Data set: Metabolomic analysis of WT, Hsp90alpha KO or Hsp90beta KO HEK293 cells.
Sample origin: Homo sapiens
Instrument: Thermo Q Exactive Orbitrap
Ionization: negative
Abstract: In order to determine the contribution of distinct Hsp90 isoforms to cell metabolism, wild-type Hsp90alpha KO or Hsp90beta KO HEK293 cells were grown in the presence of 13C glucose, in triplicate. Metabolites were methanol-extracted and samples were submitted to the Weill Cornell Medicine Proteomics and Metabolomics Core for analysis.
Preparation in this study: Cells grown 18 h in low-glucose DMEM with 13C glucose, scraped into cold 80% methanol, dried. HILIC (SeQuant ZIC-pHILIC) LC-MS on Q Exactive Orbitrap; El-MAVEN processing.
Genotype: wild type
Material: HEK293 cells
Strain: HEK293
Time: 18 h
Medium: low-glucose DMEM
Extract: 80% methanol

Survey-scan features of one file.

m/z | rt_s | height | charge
176.035 | 710 | 4.5e4 | -
135.031 | 710 | 4.4e4 | -
199.134 | 710 | 4.1e4 | -
407.059 | 710 | 4.1e4 | -
643.137 | 711 | 2.3e5 | -
596.090 | 711 | 1.4e5 | -
854.185 | 711 | 1.2e5 | -
865.135 | 711 | 8.7e4 | -
593.080 | 711 | 8.2e4 | -
174.058 | 711 | 7.0e4 | -
315.051 | 711 | 6.7e4 | -
251.148 | 711 | 5.3e4 | -
313.044 | 711 | 5.2e4 | -
174.062 | 711 | 4.6e4 | -
91.031 | 711 | 4.4e4 | -
153.056 | 711 | 4.1e4 | -
318.060 | 713 | 1.7e5 | -
185.155 | 713 | 1.3e5 | -
654.088 | 713 | 1.2e5 | -
174.100 | 713 | 1.1e5 | -
173.979 | 713 | 1.0e5 | -
146.568 | 713 | 7.7e4 | -
685.194 | 713 | 6.8e4 | -
174.030 | 714 | 2.5e5 | -
127.004 | 714 | 1.1e5 | -
316.054 | 714 | 6.8e4 | -
313.171 | 714 | 6.5e4 | -
473.061 | 714 | 6.3e4 | -
208.036 | 714 | 6.2e4 | -
166.039 | 714 | 5.3e4 | -
349.088 | 715 | 2.9e5 | -
210.014 | 715 | 2.5e5 | -
501.031 | 715 | 1.8e5 | -
139.004 | 715 | 1.8e5 | -
210.010 | 715 | 9.5e4 | -
469.132 | 715 | 7.1e4 | -
169.062 | 715 | 6.7e4 | -
125.123 | 715 | 4.9e4 | -
175.038 | 716 | 4.1e5 | -
131.035 | 716 | 3.6e5 | -
393.094 | 716 | 1.5e5 | -
596.115 | 716 | 1.5e5 | -
948.677 | 716 | 1.1e5 | -
367.066 | 716 | 6.5e4 | -
307.997 | 716 | 6.0e4 | -
262.025 | 716 | 5.9e4 | -
146.043 | 716 | 3.7e4 | -
177.092 | 716 | 3.5e4 | -
403.054 | 717 | 2.1e5 | -
99.009 | 717 | 1.9e5 | -
178.054 | 717 | 1.7e5 | -
275.045 | 717 | 1.2e5 | -
193.015 | 717 | 9.9e4 | -
498.076 | 717 | 9.0e4 | -
70.236 | 717 | 8.0e4 | -
72.301 | 717 | 7.5e4 | -
80.963 | 717 | 6.9e4 | -
417.285 | 717 | 6.7e4 | -
325.782 | 717 | 6.3e4 | -
89.925 | 717 | 6.1e4 | -
943.879 | 717 | 3.7e4 | -
259.022 | 719 | 2.0e5 | -
443.046 | 719 | 1.9e5 | -
174.055 | 719 | 1.1e5 | -
102.970 | 719 | 8.8e4 | -
484.073 | 719 | 7.7e4 | -
503.093 | 719 | 7.4e4 | -
178.977 | 719 | 7.4e4 | -
142.015 | 719 | 6.8e4 | -
536.070 | 719 | 6.0e4 | -
108.850 | 719 | 5.2e4 | -
140.047 | 719 | 3.4e4 | -
327.042 | 720 | 2.4e5 | -
261.109 | 720 | 2.2e5 | -
78.957 | 720 | 1.5e5 | -
182.034 | 720 | 7.6e4 | -
138.031 | 720 | 6.3e4 | -
126.905 | 720 | 6.3e4 | -
260.089 | 721 | 2.8e5 | -
534.064 | 721 | 1.9e5 | -
539.081 | 721 | 1.5e5 | -
185.118 | 721 | 1.1e5 | -
94.972 | 721 | 9.4e4 | -
265.042 | 721 | 8.5e4 | -
139.051 | 721 | 8.1e4 | -
195.041 | 721 | 6.3e4 | -
182.046 | 721 | 6.2e4 | -
157.034 | 721 | 6.0e4 | -
90.019 | 721 | 5.9e4 | -
213.036 | 721 | 4.5e4 | -
171.139 | 722 | 3.3e5 | 1
848.112 | 722 | 2.0e5 | 1
258.452 | 722 | 1.0e5 | -
618.161 | 722 | 8.0e4 | -
414.103 | 722 | 5.6e4 | -
163.015 | 722 | 5.1e4 | -
613.144 | 723 | 3.3e5 | 1
347.049 | 723 | 2.3e5 | -
642.080 | 723 | 1.9e5 | -
344.039 | 723 | 9.6e4 | -
383.037 | 723 | 8.4e4 | -
426.052 | 723 | 8.0e4 | -
166.051 | 723 | 8.0e4 | -
201.052 | 723 | 6.4e4 | -
162.056 | 723 | 6.2e4 | -
260.023 | 723 | 5.9e4 | -
134.025 | 723 | 5.9e4 | -
200.174 | 723 | 5.8e4 | -
308.553 | 723 | 5.6e4 | -
304.038 | 725 | 3.4e5 | 2
308.052 | 725 | 3.1e5 | 1
730.086 | 725 | 2.5e5 | -
817.124 | 725 | 2.2e5 | -
616.154 | 725 | 1.5e5 | 1
383.113 | 725 | 1.5e5 | -
270.102 | 725 | 1.1e5 | -
248.009 | 725 | 7.2e4 | -
79.361 | 725 | 6.5e4 | -
183.102 | 725 | 6.5e4 | -
336.069 | 725 | 6.2e4 | -
228.064 | 725 | 6.1e4 | -
128.072 | 725 | 5.5e4 | -
250.049 | 725 | 5.0e4 | -
616.113 | 726 | 3.4e5 | -
306.547 | 726 | 2.1e5 | -
735.044 | 726 | 1.2e5 | -
307.550 | 726 | 1.1e5 | -
329.987 | 726 | 8.6e4 | -
196.009 | 726 | 7.2e4 | -
125.044 | 726 | 5.6e4 | -
272.018 | 727 | 4.2e5 | -
617.023 | 727 | 3.9e5 | -
389.133 | 727 | 3.8e5 | -
421.006 | 727 | 3.2e5 | -
110.036 | 727 | 1.5e5 | -
715.004 | 727 | 1.4e5 | -
121.039 | 727 | 9.0e4 | -
95.976 | 727 | 6.5e4 | -
423.012 | 727 | 6.5e4 | -
183.005 | 727 | 6.1e4 | -
163.040 | 727 | 5.3e4 | -
239.034 | 727 | 5.2e4 | -
266.968 | 728 | 3.2e5 | -
621.981 | 728 | 2.7e5 | -
241.060 | 728 | 2.6e5 | -
168.991 | 728 | 2.5e5 | -
367.954 | 728 | 1.9e5 | -
271.993 | 728 | 1.7e5 | -
247.039 | 728 | 1.6e5 | -
704.060 | 728 | 1.4e5 | -
129.031 | 728 | 9.7e4 | -
525.941 | 728 | 9.4e4 | -
268.983 | 728 | 8.7e4 | -
122.033 | 728 | 7.1e4 | -
135.051 | 728 | 5.2e4 | -
144.111 | 728 | 3.1e4 | -
231.027 | 729 | 2.8e5 | -
529.016 | 729 | 2.8e5 | -
601.939 | 729 | 2.4e5 | -
119.026 | 729 | 2.1e5 | -
219.062 | 729 | 1.9e5 | -
699.922 | 729 | 1.5e5 | -
487.110 | 729 | 1.3e5 | -
224.023 | 729 | 1.3e5 | -
611.148 | 729 | 1.3e5 | -
360.002 | 729 | 1.1e5 | -
291.990 | 729 | 8.9e4 | -
99.045 | 729 | 7.0e4 | -
719.962 | 729 | 6.5e4 | -
232.022 | 729 | 6.1e4 | -
231.019 | 729 | 5.9e4 | -
408.012 | 730 | 4.2e5 | -
305.069 | 730 | 2.1e5 | -
332.006 | 730 | 1.4e5 | -
398.026 | 730 | 1.4e5 | -
274.913 | 730 | 1.1e5 | -
307.675 | 730 | 7.3e4 | -
96.944 | 732 | 3.7e5 | -
115.076 | 732 | 2.1e5 | -
126.031 | 732 | 1.6e5 | -
193.953 | 732 | 1.4e5 | -
83.014 | 732 | 1.2e5 | -
797.903 | 732 | 1.1e5 | -
378.012 | 732 | 1.0e5 | -
256.236 | 733 | 1.7e5 | -
262.093 | 733 | 1.2e5 | -
300.049 | 733 | 1.2e5 | -
406.004 | 733 | 1.2e5 | -
93.034 | 733 | 1.0e5 | -
575.313 | 733 | 9.6e4 | -
202.903 | 733 | 6.8e4 | -
79.966 | 733 | 5.1e4 | -
73.029 | 734 | 4.1e5 | -
176.942 | 734 | 3.7e5 | -
214.996 | 734 | 3.6e5 | -
96.995 | 734 | 3.2e5 | -
194.929 | 734 | 3.0e5 | -
246.073 | 734 | 2.8e5 | -
280.035 | 734 | 2.4e5 | -
207.051 | 734 | 2.2e5 | -
